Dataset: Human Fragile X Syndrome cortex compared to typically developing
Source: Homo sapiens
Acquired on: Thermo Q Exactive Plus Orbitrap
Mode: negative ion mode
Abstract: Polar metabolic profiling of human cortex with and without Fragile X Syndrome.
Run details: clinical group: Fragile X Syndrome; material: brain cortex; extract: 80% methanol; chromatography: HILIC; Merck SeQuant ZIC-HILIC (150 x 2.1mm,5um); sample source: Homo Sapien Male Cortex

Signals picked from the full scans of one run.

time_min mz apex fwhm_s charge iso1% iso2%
5.94 177.033 9.5e4 29 - - -
5.94 142.065 5.0e4 17 - - -
5.94 164.115 4.9e4 107 - - -
5.94 220.146 3.6e4 13 - - -
5.94 122.032 3.5e4 75 - - -
5.94 181.061 3.1e4 24 - - -
5.94 267.089 3.0e4 4 - - -
5.96 249.055 2.7e5 19 1 9 5
5.96 354.107 1.3e5 13 1 19 -
5.96 85.028 1.1e5 42 - - -
5.96 268.060 9.8e4 24 - - -
5.96 147.048 9.6e4 10 - - -
5.96 185.056 6.9e4 23 - - -
5.96 319.078 5.4e4 13 1 20 -
5.96 190.009 5.0e4 33 - - -
5.96 493.146 4.8e4 13 1 27 -
5.96 135.944 4.7e4 86 - - -
5.96 377.048 3.1e4 14 - - -
5.97 349.126 1.9e5 13 1 18 2
5.97 379.978 4.6e4 13 1 18 -
5.99 173.008 3.1e5 16 - - -
5.99 116.049 1.3e5 19 - - -
5.99 200.075 9.9e4 24 - - -
5.99 241.038 4.4e4 12 - - -
5.99 145.033 4.0e4 17 - - -
5.99 124.987 3.1e4 10 - - -
5.99 201.076 2.9e4 17 - - -
5.99 343.058 5.1e4 12 1 13 -
6.01 299.068 7.2e4 12 1 20 -
6.01 137.071 4.5e4 20 - - -
6.01 297.071 4.4e4 13 1 13 -
6.01 322.009 3.8e4 10 - - -
6.01 414.171 3.5e4 16 - - -
6.02 429.154 4.9e4 13 1 22 -
6.04 129.018 2.9e5 6 - - -
6.04 256.094 7.0e4 30 1 20 -
6.06 159.077 2.1e5 20 - - -
6.06 155.082 2.0e5 25 - - -
6.06 225.064 1.9e5 14 1 13 -
6.06 107.035 6.5e4 6 - - -
6.06 365.999 6.2e4 46 - - -
6.06 265.057 4.6e4 12 - - -
6.06 330.167 3.4e4 34 - - -
6.06 113.047 3.2e4 26 - - -
6.09 98.023 1.4e5 35 - - -
6.09 384.061 1.1e5 15 1 19 -
6.09 194.029 5.5e4 22 - - -
6.09 365.120 3.0e4 14 - - -
6.09 336.058 6.7e4 15 - - -
6.11 121.028 3.0e5 7 - - -
6.11 74.023 2.2e5 14 - - -
6.11 79.956 8.5e4 6 - - -
6.11 89.021 8.5e4 9 - - -
6.11 84.044 7.9e4 26 - - -
6.11 193.036 7.2e4 20 - - -
6.11 466.150 6.7e4 25 1 22 -
6.11 83.024 6.1e4 10 - - -
6.11 258.921 5.6e4 45 - - -
6.11 140.985 3.4e4 14 - - -
6.11 204.913 3.4e4 28 - - -
6.11 143.045 3.2e4 23 - - -
6.11 330.997 2.8e4 29 - - -
6.13 116.034 2.8e5 20 - - -
6.13 104.034 6.0e4 23 - - -
6.13 176.001 5.1e4 19 - - -
6.13 418.147 3.9e4 16 1 16 -
6.13 320.011 3.8e4 10 - - -
6.13 122.966 3.6e4 29 - - -
6.13 932.499 2.8e4 12 - - -
6.16 338.073 1.5e5 16 - - -
6.16 106.980 9.2e4 7 - - -
6.16 89.027 6.4e4 9 - - -
6.18 183.077 7.6e4 23 - - -
6.18 420.163 6.3e4 13 1 15 -
6.18 309.086 2.9e4 28 - - -
6.19 367.136 6.4e4 14 1 22 -
6.21 121.028 2.9e5 4 - - -
6.21 74.023 2.5e5 10 - - -
6.21 94.037 1.1e5 193 - - -
6.21 167.057 4.7e4 89 - - -
6.21 124.985 4.5e4 7 - - -
6.21 148.062 4.4e4 17 - - -
6.21 168.027 2.9e4 16 - - -
6.23 242.078 2.3e5 19 1 11 -
6.23 143.107 2.3e5 17 - - -
6.23 121.049 9.7e4 22 - - -
6.23 203.067 9.5e4 32 - - -
6.23 273.110 8.0e4 19 - - -
6.23 294.027 3.3e4 10 - - -
6.23 139.050 2.9e4 4 - - -
6.25 174.016 5.1e4 17 - - -
6.25 165.066 2.9e4 22 - - -
6.28 79.956 2.2e5 10 - - -
6.28 399.108 2.0e5 13 1 16 -
6.28 346.082 1.1e5 16 - - -
6.28 126.904 1.1e5 23 - - -
6.28 112.987 3.2e4 33 - - -
6.30 185.021 9.9e4 23 - - -
6.30 146.972 3.4e4 13 - - -
6.30 155.107 3.4e4 26 - - -
